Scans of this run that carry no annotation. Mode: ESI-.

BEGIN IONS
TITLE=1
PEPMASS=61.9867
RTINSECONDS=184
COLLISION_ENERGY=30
61.9867 100
END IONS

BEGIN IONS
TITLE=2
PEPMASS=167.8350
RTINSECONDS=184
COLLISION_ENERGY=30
132.8660 100
167.8349 20
END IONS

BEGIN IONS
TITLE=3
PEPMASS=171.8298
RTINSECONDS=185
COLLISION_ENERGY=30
115.9185 2
134.8636 97
136.8611 100
171.8294 39
END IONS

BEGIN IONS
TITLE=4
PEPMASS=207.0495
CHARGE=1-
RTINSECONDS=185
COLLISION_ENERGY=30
147.0255 60
186.2128 16
191.9606 17
195.7711 16
207.0462 100
END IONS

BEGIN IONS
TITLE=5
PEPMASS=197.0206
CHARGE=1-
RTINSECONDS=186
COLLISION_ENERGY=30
134.8634 60
160.8405 42
162.8371 100
END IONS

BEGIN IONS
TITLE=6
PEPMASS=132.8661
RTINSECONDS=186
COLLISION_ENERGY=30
59.6226 1
62.8687 1
63.5196 1
73.5277 1
77.3371 1
132.8660 100
END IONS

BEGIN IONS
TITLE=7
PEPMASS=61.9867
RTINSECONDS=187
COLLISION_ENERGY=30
61.9867 100
END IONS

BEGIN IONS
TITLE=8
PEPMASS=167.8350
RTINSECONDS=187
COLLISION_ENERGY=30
132.8660 100
167.8349 19
END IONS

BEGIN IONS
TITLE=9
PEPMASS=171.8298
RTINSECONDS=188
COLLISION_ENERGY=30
99.9244 2
115.9190 3
134.8635 100
136.8609 95
171.8295 42
END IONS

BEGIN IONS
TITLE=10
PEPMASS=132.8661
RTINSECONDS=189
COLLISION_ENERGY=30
70.2050 1
131.0323 1
132.8660 100
END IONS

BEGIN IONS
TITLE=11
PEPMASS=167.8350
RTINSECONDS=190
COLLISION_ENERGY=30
132.8660 100
167.8349 21
END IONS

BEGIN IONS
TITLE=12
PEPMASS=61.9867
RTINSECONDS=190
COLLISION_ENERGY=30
61.9867 100
END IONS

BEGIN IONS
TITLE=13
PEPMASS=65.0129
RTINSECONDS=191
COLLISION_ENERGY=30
64.9439 2
65.0128 100
END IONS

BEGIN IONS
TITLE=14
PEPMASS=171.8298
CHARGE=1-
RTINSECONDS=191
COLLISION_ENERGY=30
99.9245 3
115.9187 2
134.8636 90
136.8611 100
171.8296 37
END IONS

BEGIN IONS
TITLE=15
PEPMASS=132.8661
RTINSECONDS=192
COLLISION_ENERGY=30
85.4637 1
129.8853 1
132.8660 100
END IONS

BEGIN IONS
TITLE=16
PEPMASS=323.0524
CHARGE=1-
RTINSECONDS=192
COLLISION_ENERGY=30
62.0273 27
71.0122 64
138.9408 31
198.9705 60
198.9916 100
291.8811 33
304.1975 41
306.2828 44
END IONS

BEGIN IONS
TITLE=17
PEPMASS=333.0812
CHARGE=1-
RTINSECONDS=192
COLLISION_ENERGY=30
59.0121 55
71.0121 100
73.8938 14
113.0223 14
198.8281 24
198.8481 24
294.7787 13
304.1954 12
END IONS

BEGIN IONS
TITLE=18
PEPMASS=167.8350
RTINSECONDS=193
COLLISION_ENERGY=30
132.8660 100
167.8349 22
END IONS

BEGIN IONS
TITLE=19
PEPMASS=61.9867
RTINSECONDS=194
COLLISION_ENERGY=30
61.9867 100
END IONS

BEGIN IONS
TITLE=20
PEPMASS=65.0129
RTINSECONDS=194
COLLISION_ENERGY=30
51.2735 1
65.0129 100
END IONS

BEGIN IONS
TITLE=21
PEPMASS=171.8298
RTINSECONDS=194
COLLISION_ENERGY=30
99.9243 3
115.9190 2
134.8635 91
136.8611 100
171.8296 47
END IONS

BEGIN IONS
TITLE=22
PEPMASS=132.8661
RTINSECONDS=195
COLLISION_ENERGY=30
76.1963 1
80.4942 1
86.4459 1
115.0020 1
120.1073 1
132.8660 100
END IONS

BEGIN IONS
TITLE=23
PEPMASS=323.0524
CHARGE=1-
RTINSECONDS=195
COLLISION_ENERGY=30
60.5976 50
71.0121 100
77.3112 42
220.7632 51
231.1518 54
291.6623 49
END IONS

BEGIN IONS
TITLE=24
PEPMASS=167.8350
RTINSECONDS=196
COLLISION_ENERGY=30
132.8660 100
167.8349 20
END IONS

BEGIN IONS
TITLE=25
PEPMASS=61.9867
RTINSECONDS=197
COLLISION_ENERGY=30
61.9867 100
END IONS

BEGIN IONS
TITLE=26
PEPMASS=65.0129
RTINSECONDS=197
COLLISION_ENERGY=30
56.0586 1
65.0128 100
END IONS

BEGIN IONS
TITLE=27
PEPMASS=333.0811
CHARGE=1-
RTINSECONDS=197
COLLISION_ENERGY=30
59.0120 25
71.0122 100
81.5602 12
83.2091 13
107.8619 14
148.3737 15
153.3928 12
199.5271 12
216.6447 12
303.3912 15
END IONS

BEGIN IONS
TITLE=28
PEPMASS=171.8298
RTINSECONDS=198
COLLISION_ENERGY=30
134.8636 99
136.8610 100
171.8298 42
END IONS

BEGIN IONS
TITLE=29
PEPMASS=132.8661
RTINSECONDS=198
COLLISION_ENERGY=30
55.5280 1
84.8600 1
85.9020 1
115.5928 1
132.8660 100
END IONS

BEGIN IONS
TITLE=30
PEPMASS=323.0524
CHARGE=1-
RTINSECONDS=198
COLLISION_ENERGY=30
71.0122 31
71.0172 22
198.9832 100
304.2121 30
306.1447 22
END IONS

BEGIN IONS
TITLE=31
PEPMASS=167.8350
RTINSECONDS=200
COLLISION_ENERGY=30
132.8661 100
167.8350 20
END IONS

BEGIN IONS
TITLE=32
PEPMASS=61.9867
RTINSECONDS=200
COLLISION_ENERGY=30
61.9867 100
END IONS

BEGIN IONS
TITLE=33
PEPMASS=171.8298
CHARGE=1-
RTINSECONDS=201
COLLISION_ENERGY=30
115.9191 3
134.8636 97
136.8609 100
171.8298 42
END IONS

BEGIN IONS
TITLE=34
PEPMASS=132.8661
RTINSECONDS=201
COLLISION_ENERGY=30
62.1034 1
63.3569 1
67.1922 1
105.4240 1
112.9381 1
132.8661 100
END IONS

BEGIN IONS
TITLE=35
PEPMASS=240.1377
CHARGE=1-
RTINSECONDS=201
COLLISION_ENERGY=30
59.0402 74
59.6227 81
67.5961 100
79.7628 75
87.7606 96
109.3016 76
137.6737 89
147.8922 90
174.3700 84
END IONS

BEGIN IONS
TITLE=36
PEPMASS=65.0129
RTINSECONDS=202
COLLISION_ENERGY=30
64.0051 4
64.9440 2
65.0128 100
END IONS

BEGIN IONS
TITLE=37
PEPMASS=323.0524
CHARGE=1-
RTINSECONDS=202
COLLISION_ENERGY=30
68.3140 22
118.3109 20
198.9848 100
241.5656 24
END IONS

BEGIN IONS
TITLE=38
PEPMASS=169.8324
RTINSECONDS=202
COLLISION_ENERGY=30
132.8660 33
134.8636 100
169.8324 28
END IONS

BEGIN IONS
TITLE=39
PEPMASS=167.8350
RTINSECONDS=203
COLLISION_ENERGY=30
132.8661 100
167.8352 21
END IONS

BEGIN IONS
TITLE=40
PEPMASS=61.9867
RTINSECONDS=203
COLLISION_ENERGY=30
61.9867 100
END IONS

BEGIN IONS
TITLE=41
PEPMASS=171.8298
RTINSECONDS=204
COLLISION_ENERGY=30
88.9801 2
115.9192 3
134.8636 88
136.8610 100
171.8298 42
END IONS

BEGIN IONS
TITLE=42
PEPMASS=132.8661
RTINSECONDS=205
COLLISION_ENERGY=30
57.7644 1
95.2439 1
97.8145 2
132.8661 100
END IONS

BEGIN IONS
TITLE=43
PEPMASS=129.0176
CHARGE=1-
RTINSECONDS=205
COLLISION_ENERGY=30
57.2351 81
81.8737 100
98.0821 94
104.0964 95
116.2088 93
124.6830 100
END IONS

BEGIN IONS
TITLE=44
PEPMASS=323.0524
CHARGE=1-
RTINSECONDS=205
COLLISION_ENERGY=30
66.0532 20
71.0123 32
198.9830 100
276.9715 25
304.1847 22
END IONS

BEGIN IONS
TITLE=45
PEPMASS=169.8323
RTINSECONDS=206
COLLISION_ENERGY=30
132.8661 32
134.8636 100
169.8324 27
END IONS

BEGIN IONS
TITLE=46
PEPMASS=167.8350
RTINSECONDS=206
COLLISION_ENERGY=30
132.8660 100
167.8349 20
END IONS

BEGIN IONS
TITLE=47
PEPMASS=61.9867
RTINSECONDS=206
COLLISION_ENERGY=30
61.9867 100
END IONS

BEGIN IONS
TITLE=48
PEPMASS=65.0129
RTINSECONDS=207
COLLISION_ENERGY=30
55.8144 1
65.0128 100
END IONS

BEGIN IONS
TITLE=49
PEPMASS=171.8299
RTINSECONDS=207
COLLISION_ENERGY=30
99.9240 2
115.9191 2
134.8635 91
136.8611 100
171.8297 43
END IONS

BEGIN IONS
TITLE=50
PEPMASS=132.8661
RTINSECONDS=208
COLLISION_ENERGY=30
60.3791 1
69.1842 1
110.7741 1
132.8661 100
END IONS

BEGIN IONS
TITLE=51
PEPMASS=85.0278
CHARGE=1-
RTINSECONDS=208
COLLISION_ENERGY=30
54.8679 90
59.4693 100
END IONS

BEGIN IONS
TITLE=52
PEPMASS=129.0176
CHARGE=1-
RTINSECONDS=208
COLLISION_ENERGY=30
57.0329 27
72.9570 16
81.0244 17
85.0279 100
END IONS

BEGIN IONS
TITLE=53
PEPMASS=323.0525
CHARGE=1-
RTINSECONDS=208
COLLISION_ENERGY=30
50.9389 86
50.9978 90
64.0250 94
69.0985 91
131.1452 92
165.1952 94
168.9710 97
221.9186 100
END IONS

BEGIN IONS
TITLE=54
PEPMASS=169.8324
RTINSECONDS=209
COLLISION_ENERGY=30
132.8661 33
134.8636 100
169.8324 30
END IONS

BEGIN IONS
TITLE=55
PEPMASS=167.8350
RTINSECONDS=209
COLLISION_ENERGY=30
132.8661 100
167.8350 20
END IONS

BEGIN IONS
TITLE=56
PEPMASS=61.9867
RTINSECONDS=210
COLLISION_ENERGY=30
61.9867 100
END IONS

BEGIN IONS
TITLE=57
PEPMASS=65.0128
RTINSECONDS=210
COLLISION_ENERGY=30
64.0051 2
64.9440 4
65.0128 100
END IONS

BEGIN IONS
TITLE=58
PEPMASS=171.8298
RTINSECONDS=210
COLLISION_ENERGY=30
99.9237 2
115.9193 3
134.8636 100
136.8610 98
164.2017 2
171.8297 46
END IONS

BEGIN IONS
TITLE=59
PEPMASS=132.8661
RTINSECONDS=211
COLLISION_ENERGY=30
103.0192 1
132.8660 100
END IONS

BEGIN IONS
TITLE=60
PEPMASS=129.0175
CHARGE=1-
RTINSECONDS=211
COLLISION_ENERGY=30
57.2294 100
84.9063 73
85.0277 81
88.1776 79
125.8210 89
END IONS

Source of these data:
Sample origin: Homo sapiens
Acquired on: Thermo Q Exactive Plus Orbitrap
Method: HILIC, negative mode
Time: time point 1
Material: jejunum lumen supernatant
This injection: factor: Time point 1
Data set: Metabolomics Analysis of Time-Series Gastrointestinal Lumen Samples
